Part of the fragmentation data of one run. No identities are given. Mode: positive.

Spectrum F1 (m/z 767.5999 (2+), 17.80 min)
data <- data.frame(mz = c(69.070, 81.070, 86.096, 95.085, 125.000, 184.073, 185.076, 339.289, 340.290, 626.522),
  intensity = c(20, 22, 72, 22, 25, 999, 60, 23, 32, 47))

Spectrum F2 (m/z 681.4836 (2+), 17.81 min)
data <- data.frame(mz = c(83.085, 100.112, 117.138, 364.357, 381.383, 439.202, 440.206, 495.265, 496.269, 551.331, 552.332, 608.394, 645.628, 664.454),
  intensity = c(23, 443, 71, 225, 999, 38, 75, 89, 215, 34, 138, 78, 503, 20))

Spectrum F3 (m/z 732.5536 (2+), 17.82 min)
data <- data.frame(mz = c(86.096, 105.070, 125.000, 184.073, 384.326, 385.328, 386.339, 387.344, 388.349, 401.350, 402.356),
  intensity = c(81, 62, 29, 999, 60, 48, 64, 91, 56, 34, 21))

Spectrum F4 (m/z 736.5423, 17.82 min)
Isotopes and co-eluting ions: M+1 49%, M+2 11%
data <- data.frame(mz = c(74.096, 184.073, 185.077),
  intensity = c(999, 259, 31))

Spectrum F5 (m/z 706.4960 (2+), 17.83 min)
data <- data.frame(mz = c(57.070, 86.096, 184.073, 185.077, 327.078, 383.139, 439.203, 495.266, 551.328, 607.391, 663.454),
  intensity = c(40, 27, 423, 56, 22, 105, 404, 999, 546, 305, 77))

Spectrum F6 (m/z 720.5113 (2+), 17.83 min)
data <- data.frame(mz = c(58.065, 86.096, 125.000, 184.073, 439.202, 495.266, 551.326),
  intensity = c(959, 88, 31, 999, 21, 45, 21))

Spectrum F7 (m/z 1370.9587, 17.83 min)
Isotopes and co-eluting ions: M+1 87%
data <- data.frame(mz = c(383.139, 439.203, 495.265, 551.328, 607.390, 663.453),
  intensity = c(45, 240, 999, 651, 640, 432))

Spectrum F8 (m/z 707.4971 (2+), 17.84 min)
data <- data.frame(mz = c(50.312, 57.070, 65.244, 91.991, 104.562, 109.558, 120.024, 123.511, 168.219, 184.073, 185.076, 383.139, 384.145, 439.204, 440.206, 493.580, 494.904, 495.265, 496.268, 509.078, 548.737, 551.330, 552.331, 607.392, 608.395, 664.451, 692.241),
  intensity = c(21, 50, 24, 56, 31, 24, 27, 27, 27, 184, 49, 85, 49, 261, 328, 29, 32, 639, 999, 32, 28, 232, 660, 74, 340, 82, 30))

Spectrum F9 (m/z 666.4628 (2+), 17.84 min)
data <- data.frame(mz = c(55.054, 57.070, 83.085, 91.992, 100.112, 101.115, 117.138, 118.142, 328.078, 329.084, 364.356, 365.361, 366.372, 367.376, 381.383, 382.387, 383.141, 383.399, 384.143, 384.402, 385.146, 386.151, 439.203, 440.206, 441.209, 442.211, 496.267, 497.272, 498.275, 552.330, 553.335, 554.337, 609.398, 610.399, 647.643, 648.647),
  intensity = c(39, 87, 63, 27, 999, 155, 199, 25, 28, 23, 160, 140, 123, 146, 542, 586, 25, 521, 125, 571, 140, 60, 33, 214, 429, 290, 238, 731, 753, 53, 233, 417, 33, 125, 43, 665))

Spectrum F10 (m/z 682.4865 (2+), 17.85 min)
data <- data.frame(mz = c(57.070, 83.085, 100.112, 101.115, 117.138, 364.357, 365.360, 381.383, 382.386, 383.142, 384.144, 385.145, 439.203, 440.206, 441.209, 495.265, 496.269, 497.272, 551.327, 552.331, 553.335, 608.396, 609.397, 628.619, 645.627, 646.632, 665.460),
  intensity = c(43, 43, 753, 91, 158, 232, 240, 941, 999, 25, 59, 39, 62, 204, 171, 113, 437, 596, 21, 191, 401, 71, 317, 23, 91, 911, 72))

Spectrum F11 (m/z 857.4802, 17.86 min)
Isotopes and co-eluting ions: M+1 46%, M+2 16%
data <- data.frame(mz = c(116.968, 134.978, 152.988, 195.036),
  intensity = c(523, 39, 30, 999))

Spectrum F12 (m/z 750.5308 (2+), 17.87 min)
data <- data.frame(mz = c(86.096, 88.076, 125.000, 184.073, 185.077, 386.276, 387.279, 439.203, 495.265, 551.328, 607.390),
  intensity = c(77, 102, 34, 999, 144, 25, 35, 40, 130, 70, 37))

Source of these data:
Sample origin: Homo sapiens
MS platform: Thermo Q Exactive Orbitrap
Sample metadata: genotype: wild type; method: reversed phase C30, positive mode; strain: A549; time: 24 hours; material: lung cancer cells; sample source: A549 cell line
Title: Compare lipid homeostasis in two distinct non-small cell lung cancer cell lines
